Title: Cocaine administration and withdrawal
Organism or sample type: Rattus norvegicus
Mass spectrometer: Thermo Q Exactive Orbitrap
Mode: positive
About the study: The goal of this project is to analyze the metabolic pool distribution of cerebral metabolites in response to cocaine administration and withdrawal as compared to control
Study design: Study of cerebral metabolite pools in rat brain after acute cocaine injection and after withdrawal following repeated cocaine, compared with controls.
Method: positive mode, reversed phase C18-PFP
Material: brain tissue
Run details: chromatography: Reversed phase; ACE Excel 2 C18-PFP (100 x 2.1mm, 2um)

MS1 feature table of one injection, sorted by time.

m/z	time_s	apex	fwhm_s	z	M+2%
230.1	227	5.5e4	4	-	-
340.3	227	3.6e4	4	-	-
229.2	227	3.3e4	5	-	-
363.0	227	3.0e4	3	-	-
231.1	227	2.7e4	5	-	-
165.1	227	8.3e4	3	-	-
193.2	227	6.7e4	4	-	-
311.1	227	2.3e4	6	-	-
930.4	228	8.1e4	3	-	-
228.0	228	4.9e4	3	-	-
792.1	228	2.9e4	3	-	-
131.2	228	2.7e4	47	-	-
986.8	228	2.2e4	6	-	-
891.4	228	6.4e4	4	-	-
606.5	228	4.9e4	6	-	-
896.6	228	4.4e4	3	-	-
908.8	228	3.0e4	3	-	-
999.0	228	3.0e4	4	-	-
812.4	228	2.9e4	5	-	-
233.1	228	2.8e4	8	-	-
905.4	228	2.7e4	4	-	-
933.2	228	2.3e4	3	-	-
958.6	228	2.1e4	3	1	-
458.9	229	9.7e4	3	-	-
455.4	229	7.5e4	2	-	-
744.2	229	5.8e4	3	1	-
909.8	229	4.0e4	2	-	-
902.2	229	3.7e4	2	1	-
460.3	229	3.6e4	2	-	-
461.4	229	2.2e4	3	-	-
935.8	229	2.1e4	5	-	-
317.2	229	6.0e4	4	-	-
450.3	229	5.0e4	2	-	-
316.2	229	5.0e4	3	-	-
351.0	229	4.9e4	2	-	-
189.0	229	4.0e4	3	-	-
714.8	229	3.9e4	5	1	-
470.5	229	3.8e4	2	-	-
897.3	229	2.9e4	5	-	-
333.2	229	8.0e4	3	-	-
